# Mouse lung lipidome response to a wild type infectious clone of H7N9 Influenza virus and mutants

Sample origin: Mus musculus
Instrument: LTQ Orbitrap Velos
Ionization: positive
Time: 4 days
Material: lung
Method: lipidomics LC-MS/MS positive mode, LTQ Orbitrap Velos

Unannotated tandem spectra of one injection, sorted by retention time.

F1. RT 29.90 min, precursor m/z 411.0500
217.018=100.0
231.078=3.4
329.243=15.9

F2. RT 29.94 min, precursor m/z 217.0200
101.091=3.8
111.083=6.6
115.013=9.9
129.057=16.9
132.958=4.5
135.039=5.7
147.168=4.5
155.035=46.5
157.097=100.0
158.018=14.7
161.078=16.4
171.141=3.9
173.122=88.3
174.213=9.2
176.013=73.7
185.171=6.1
187.962=8.6
198.105=6.0
199.197=59.0
200.052=4.9

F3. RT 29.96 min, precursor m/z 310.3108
102.088=6.4
109.100=5.0
110.103=3.9
123.145=3.9
125.105=6.2
135.037=5.5
137.025=6.0
163.137=6.8
170.184=3.8
175.140=14.1
183.199=4.0
197.094=4.7
198.084=7.8
204.248=3.9
205.000=6.3
210.016=6.6
222.200=7.8
234.147=7.1
236.242=4.3
237.163=7.6
238.184=5.1
246.976=10.4
250.068=14.1
252.146=10.0
253.186=10.8
254.272=10.7
265.017=40.8
268.286=13.5
269.043=13.6
275.234=32.5
278.173=5.6
280.002=9.2
282.267=5.3
292.189=100.0
293.193=81.5
293.872=3.8

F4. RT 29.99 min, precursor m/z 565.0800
194.996=3.9
279.207=3.1
285.314=3.2
355.342=3.9
371.028=100.0
375.344=3.4
391.339=5.2
403.158=4.5
463.563=3.3
475.158=8.8
477.232=5.0
489.105=4.8
503.687=4.5
504.601=5.2
505.410=17.5
507.212=11.2
509.227=3.3
519.485=5.9
520.370=11.3
521.728=3.4
529.334=11.7
546.431=14.9
547.431=41.2
548.398=10.1

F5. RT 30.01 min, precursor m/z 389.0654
113.092=5.4
146.019=4.8
149.161=7.7
151.199=4.2
153.162=5.9
163.099=5.3
167.035=4.3
171.075=5.8
231.124=6.1
241.117=6.9
267.316=9.8
277.338=7.8
279.099=11.4
283.256=5.5
284.224=4.0
297.258=7.8
307.146=4.4
308.233=7.8
314.250=4.6
315.302=10.2
317.234=9.1
325.248=8.1
326.201=16.9
329.213=23.6
331.021=8.3
331.755=4.9
343.280=14.8
344.133=42.6
347.283=9.2
348.331=12.4
353.060=13.8
354.397=6.0
357.118=5.8
370.326=21.4
371.345=100.0
372.214=31.7

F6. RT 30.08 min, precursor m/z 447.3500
141.081=54.8
148.982=5.2
167.041=4.1
279.186=6.1
289.121=100.0
307.138=33.8
335.161=15.3
342.876=8.5
384.353=4.6
387.035=8.4
388.357=4.6
389.188=3.3
401.281=4.4
402.298=20.6
411.355=3.6
429.348=27.1
430.968=81.4
432.061=3.4

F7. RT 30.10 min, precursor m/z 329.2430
137.030=3.7
174.925=11.8
177.048=7.6
181.055=4.6
183.087=3.5
195.094=4.6
197.067=4.0
250.911=56.6
252.973=100.0
253.940=3.5
255.093=13.1
268.295=18.5
269.166=5.2
283.116=3.9
284.117=10.9
293.068=3.2
294.133=4.5
311.125=42.3
312.232=17.1

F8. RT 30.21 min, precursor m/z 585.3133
139.042=4.1
194.956=100.0
225.244=5.6
227.222=5.5
251.152=3.8
319.329=5.4
341.283=8.4
353.264=7.8
368.392=4.1
371.185=8.3
372.096=6.1
373.090=10.5
374.145=15.6
379.341=4.2
394.090=4.0
464.270=7.8
480.321=5.9
485.078=5.8
486.387=6.6
497.358=8.4
503.359=4.7
504.416=15.0
509.219=5.6
510.018=6.7
522.064=39.9
522.792=4.6
523.989=4.3
525.315=21.1
527.373=21.2
540.396=16.3
549.555=5.8
553.495=5.9
566.441=6.7
567.417=59.7
568.423=10.2
573.936=5.9

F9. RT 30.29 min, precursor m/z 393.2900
72.097=7.9
113.074=41.3
114.080=28.2
115.111=7.5
148.925=82.3
149.957=70.8
150.927=54.1
154.907=16.7
166.990=13.9
167.946=14.4
168.892=15.9
239.245=5.1
261.040=9.5
262.088=21.7
263.169=18.4
279.143=16.8
280.095=79.5
281.122=100.0
333.231=5.3
357.367=4.7
375.247=33.2

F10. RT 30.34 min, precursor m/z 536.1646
147.066=3.5
149.045=56.1
167.055=12.2
221.085=11.9
223.063=10.7
225.043=3.9
239.095=5.3
281.051=70.8
299.062=100.0
326.966=6.3
341.018=9.4
344.976=26.8
359.029=13.1
415.037=36.2

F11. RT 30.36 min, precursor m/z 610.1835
149.045=16.7
167.055=3.8
221.084=25.7
239.095=11.8
266.999=4.2
281.052=14.4
285.010=31.7
299.062=18.5
344.976=5.1
355.070=100.0
400.985=13.1
415.037=9.4
418.996=6.9

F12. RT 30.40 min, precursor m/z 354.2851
103.032=100.0
175.036=66.7
266.970=12.9
309.106=3.8
336.311=10.0
337.219=34.4

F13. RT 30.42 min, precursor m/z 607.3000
216.948=12.2
323.177=14.5
413.285=100.0
413.928=3.6

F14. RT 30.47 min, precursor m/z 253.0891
59.066=34.1
95.104=3.1
100.134=5.7
109.137=4.1
115.054=6.0
123.106=4.2
125.145=3.8
141.107=3.9
147.030=3.8
165.213=7.1
169.008=4.1
175.060=5.6
179.233=3.3
193.048=16.5
194.045=3.4
195.032=53.1
207.179=14.5
209.191=3.1
210.978=88.9
217.145=15.0
235.261=100.0
236.279=7.5

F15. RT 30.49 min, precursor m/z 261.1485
95.026=4.8
109.083=4.5
121.104=3.9
123.093=4.0
126.986=4.2
129.160=8.5
135.055=3.2
147.117=14.3
161.050=5.0
164.101=3.5
170.093=5.5
173.108=3.3
177.021=9.0
185.151=5.8
187.196=30.5
198.000=3.3
201.102=10.2
202.160=5.9
203.049=9.8
204.260=7.4
205.199=7.8
215.261=3.2
216.164=3.4
217.057=6.3
218.107=6.9
219.188=4.7
231.163=3.3
241.835=3.9
243.243=100.0
244.129=19.2
252.244=3.7

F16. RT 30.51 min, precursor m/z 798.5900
184.091=10.3
327.254=12.3
390.391=6.8
417.288=7.9
435.398=10.6
491.206=6.0
492.241=9.3
493.315=4.5
497.339=4.2
514.547=10.1
515.371=4.2
599.653=5.0
613.620=23.4
635.419=8.9
636.580=8.0
639.546=20.3
641.413=4.3
656.389=4.3
657.671=45.6
658.547=6.0
668.466=5.0
671.546=4.1
699.528=4.7
700.694=5.1
701.734=5.0
717.630=4.9
724.737=4.3
735.730=5.0
738.760=16.9
740.496=11.3
741.416=6.2
753.795=5.4
755.606=9.7
762.514=16.9
780.584=100.0
781.654=15.9

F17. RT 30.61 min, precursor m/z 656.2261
206.965=8.2
222.972=22.2
297.021=4.9
355.048=32.1
371.042=100.0
429.116=3.1
431.105=3.5
445.076=50.2
593.072=35.4
638.448=3.1

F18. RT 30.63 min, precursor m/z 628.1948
207.174=18.3
223.083=24.4
296.137=16.2
341.328=92.5
342.392=27.0
355.224=41.9
371.117=97.0
417.390=12.2
423.459=12.5
433.203=34.4
445.214=29.9
453.513=14.4
489.222=16.2
493.393=12.7
495.683=12.4
505.301=14.6
510.342=11.3
513.406=11.4
547.491=46.0
551.513=12.3
552.307=18.4
564.856=24.4
565.506=59.7
567.746=12.0
568.386=22.8
569.816=20.7
570.853=19.9
582.712=15.2
583.574=22.3
586.752=10.9
591.650=23.0
592.583=11.2
593.223=26.1
609.451=20.7
610.519=100.0
611.424=42.0

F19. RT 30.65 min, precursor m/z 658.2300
207.048=8.6
209.089=5.4
223.029=31.3
224.160=6.4
225.131=16.8
297.134=5.6
298.205=4.0
299.197=5.5
355.118=18.2
356.103=18.4
357.059=37.7
371.102=62.5
372.094=42.2
373.108=100.0
391.195=6.0
392.404=3.2
431.189=6.9
433.002=4.9
445.133=25.3
446.200=17.8
447.147=48.4
521.279=5.0
523.106=7.4
531.542=3.1
579.048=5.9
592.655=3.1
594.443=7.9
595.254=70.4
613.469=3.3
621.873=3.2
639.667=6.0
640.481=13.3
641.435=15.2

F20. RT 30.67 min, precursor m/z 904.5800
316.232=15.3
337.151=27.9
563.339=35.8
608.637=17.8
618.733=16.4
643.424=23.4
644.643=15.3
650.329=15.4
699.474=35.7
714.291=16.7
719.722=41.6
745.334=25.0
746.589=15.7
755.688=15.6
763.589=26.8
767.656=16.1
776.603=15.4
784.616=32.2
786.721=20.6
800.585=20.6
801.654=22.7
817.506=76.6
818.583=29.2
819.548=52.9
828.209=17.9
830.641=24.8
844.589=25.8
845.663=28.4
846.569=37.5
854.637=16.6
856.676=37.8
862.619=20.5
868.722=38.7
886.712=100.0
887.780=68.1
901.083=18.5

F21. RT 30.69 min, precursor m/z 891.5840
219.054=45.6
458.347=15.9
496.214=36.9
506.291=27.6
507.435=29.5
515.293=16.1
524.327=23.2
552.330=54.9
592.303=20.0
607.259=21.8
648.165=18.4
669.640=17.7
674.515=18.0
691.452=19.7
704.291=22.4
706.481=28.2
745.696=18.6
769.552=18.5
770.596=54.5
775.101=30.0
787.427=17.4
788.634=15.7
800.506=15.3
804.485=17.1
806.253=19.9
815.732=17.2
832.148=44.9
833.661=20.6
845.649=52.3
846.626=20.5
855.338=24.5
856.708=19.2
860.661=15.8
861.648=100.0
873.662=79.0
874.317=15.5

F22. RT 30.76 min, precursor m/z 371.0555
128.939=6.9
147.055=6.9
194.964=29.1
241.099=10.7
259.120=30.7
287.041=3.1
294.986=13.2
310.951=14.8
325.198=3.2
326.293=4.3
328.939=100.0
352.256=4.0
353.069=26.3
355.047=63.1

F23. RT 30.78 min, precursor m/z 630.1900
195.065=7.3
209.023=9.0
223.085=16.2
302.219=8.0
309.195=12.0
330.976=8.8
341.275=14.0
345.238=12.8
346.223=10.8
371.092=14.2
373.101=20.2
383.337=11.0
404.265=7.6
407.411=9.1
417.285=8.4
445.224=9.1
454.367=8.2
506.160=9.4
507.330=9.6
513.453=7.0
525.392=12.7
528.454=9.1
548.251=10.7
549.460=38.0
554.547=13.3
567.406=18.0
569.514=10.4
572.237=12.8
573.477=7.6
581.554=8.3
585.320=45.2
595.179=16.4
607.454=8.0
611.640=38.6
612.583=100.0
613.453=19.4

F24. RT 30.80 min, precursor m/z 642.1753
341.373=4.3
505.088=6.8
561.596=3.0
563.132=4.2
579.083=100.0
580.228=3.6
581.532=5.0
584.344=3.3
597.157=26.2
623.597=4.8
624.478=16.1
625.485=7.1

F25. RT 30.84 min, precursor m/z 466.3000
99.097=3.2
113.027=3.4
123.078=4.4
127.033=3.4
137.146=6.4
141.046=5.0
157.120=4.7
239.210=3.7
279.050=5.6
281.299=3.5
309.202=6.0
312.331=10.3
335.290=4.2
348.249=3.7
357.221=3.3
369.347=3.8
375.405=3.6
381.397=3.5
385.332=8.2
392.323=5.2
393.746=3.6
402.704=4.4
403.364=18.7
406.310=4.7
407.293=5.9
408.262=8.8
420.435=6.2
421.330=86.3
422.227=5.1
423.376=3.3
430.415=10.2
431.313=4.3
447.483=14.3
448.412=100.0
449.358=33.6

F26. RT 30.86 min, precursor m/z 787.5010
207.922=8.7
219.159=33.3
325.023=10.7
405.279=9.8
442.181=6.8
455.419=9.6
460.291=6.4
468.283=6.6
502.190=7.3
503.177=20.1
524.224=17.8
555.513=13.8
578.902=7.3
580.640=9.5
601.618=8.4
602.593=56.1
614.474=8.2
615.457=7.8
621.545=6.7
633.569=10.9
644.566=9.5
645.351=6.4
646.491=39.5
647.617=11.7
648.404=9.3
689.513=13.8
699.826=8.6
713.563=7.8
724.472=12.7
727.640=24.5
729.521=17.3
741.802=6.8
751.553=7.2
762.107=10.7
769.637=100.0
770.582=25.3

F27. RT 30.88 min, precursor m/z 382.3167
95.856=3.3
97.953=3.7
103.076=100.0
150.963=4.3
172.070=3.5
217.926=4.2
222.151=5.7
224.045=3.5
269.257=4.4
280.332=4.1
323.227=24.2
341.236=8.4
346.169=4.2

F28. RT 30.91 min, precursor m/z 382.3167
103.050=100.0
175.045=68.2
231.099=3.5
284.988=3.4
322.194=9.7
323.178=15.1
324.202=5.3
337.050=38.5
338.220=3.5
340.295=7.1
341.113=9.0
347.161=8.5
364.305=37.0
365.325=9.3

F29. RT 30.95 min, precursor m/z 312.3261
81.114=5.9
111.144=3.6
124.138=4.1
144.142=3.3
149.170=3.3
151.088=5.9
152.128=5.1
156.099=4.8
164.122=5.5
169.089=7.1
179.135=3.2
180.057=4.7
183.186=11.8
192.182=7.9
200.108=3.3
209.198=3.5
213.118=4.0
239.165=13.9
243.184=5.1
248.312=6.2
249.224=8.8
251.290=8.9
254.317=4.6
256.301=6.2
266.221=3.8
267.228=30.4
268.118=5.2
270.090=5.9
271.166=7.2
276.228=22.2
280.352=4.4
294.218=100.0
295.209=54.5

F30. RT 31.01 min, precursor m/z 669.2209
282.242=13.3
311.339=9.4
336.997=16.7
359.080=9.3
363.302=12.9
370.036=10.7
428.357=10.6
441.377=11.6
463.359=13.5
464.482=10.6
483.389=11.5
484.533=43.4
485.434=11.3
501.361=18.4
520.237=14.4
549.436=11.2
550.863=16.5
564.606=9.6
571.688=100.0
581.827=10.2
583.189=9.6
588.345=22.4
593.458=9.2
605.798=18.2
606.476=13.7
607.360=18.3
608.867=19.1
610.569=21.6
611.297=25.5
613.353=22.7
623.673=8.6
624.616=17.3
650.830=31.5
651.597=31.7
652.508=25.0
659.436=9.3

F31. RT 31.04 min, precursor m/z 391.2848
113.082=31.9
148.953=100.0
166.942=18.1
233.138=4.0
260.980=21.8
279.111=99.4
373.283=3.8

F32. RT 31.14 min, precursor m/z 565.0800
252.096=3.5
305.179=3.3
313.379=3.1
341.242=6.2
342.924=3.2
355.312=5.6
371.056=100.0
373.006=3.0
391.206=4.5
401.191=5.0
403.083=6.3
421.376=3.8
449.323=3.6
477.130=25.4
488.727=3.9
501.459=5.9
505.323=14.7
507.388=7.6
509.201=3.1
519.523=4.1
521.273=8.8
529.293=3.0
547.303=52.0
548.396=5.9
549.081=6.8

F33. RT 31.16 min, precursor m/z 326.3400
256.264=0.8
326.342=100.0

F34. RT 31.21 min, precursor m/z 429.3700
174.129=4.1
208.848=3.4
297.226=9.2
318.881=27.5
340.996=100.0
341.943=20.1
358.953=4.2
369.087=3.6
384.251=3.9
411.223=5.0
412.302=3.1

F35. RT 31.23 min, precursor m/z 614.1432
356.161=3.0
357.036=15.8
358.104=7.2
359.124=9.7
415.356=4.5
505.078=5.2
509.357=4.4
532.536=3.5
533.408=4.3
551.516=3.9
554.325=3.8
556.417=3.0
569.516=3.8
579.197=100.0
595.564=6.1
596.720=31.0
597.389=55.6

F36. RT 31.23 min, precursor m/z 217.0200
98.976=0.8
111.044=4.3
114.091=1.2
129.055=0.8
155.070=18.8
158.013=1.0
161.132=0.7
173.081=12.4
174.971=1.3
175.112=0.8
175.985=4.1
193.998=1.3
199.097=2.8
217.018=100.0

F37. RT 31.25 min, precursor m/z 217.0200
89.098=4.8
111.051=4.9
121.064=9.6
127.999=5.5
129.148=5.5
145.174=6.1
149.067=3.5
155.161=26.7
157.096=32.5
158.018=8.9
161.095=10.6
173.139=53.8
175.116=11.2
175.904=73.4
186.994=3.2
189.157=7.6
199.086=100.0
200.082=23.3
212.139=4.8

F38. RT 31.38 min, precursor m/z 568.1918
371.058=49.6
425.490=4.4
431.294=3.8
445.345=3.4
463.381=19.9
478.042=3.7
481.394=30.1
487.495=6.4
494.352=4.3
505.506=29.7
508.579=4.5
510.609=3.6
519.135=100.0
523.479=42.3
524.540=3.2
550.187=39.4
551.484=16.6
562.268=3.4

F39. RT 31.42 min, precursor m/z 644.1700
433.035=3.0
507.152=6.9
545.527=4.9
563.463=3.2
565.067=4.4
581.105=100.0
584.416=4.0
599.056=16.7
609.424=3.3
625.473=8.2
626.336=13.9
627.336=8.5

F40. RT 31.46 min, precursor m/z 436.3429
91.933=4.6
98.984=33.6
100.112=86.0
149.023=100.0
167.034=9.6
214.881=5.6
251.045=9.7
389.171=4.5
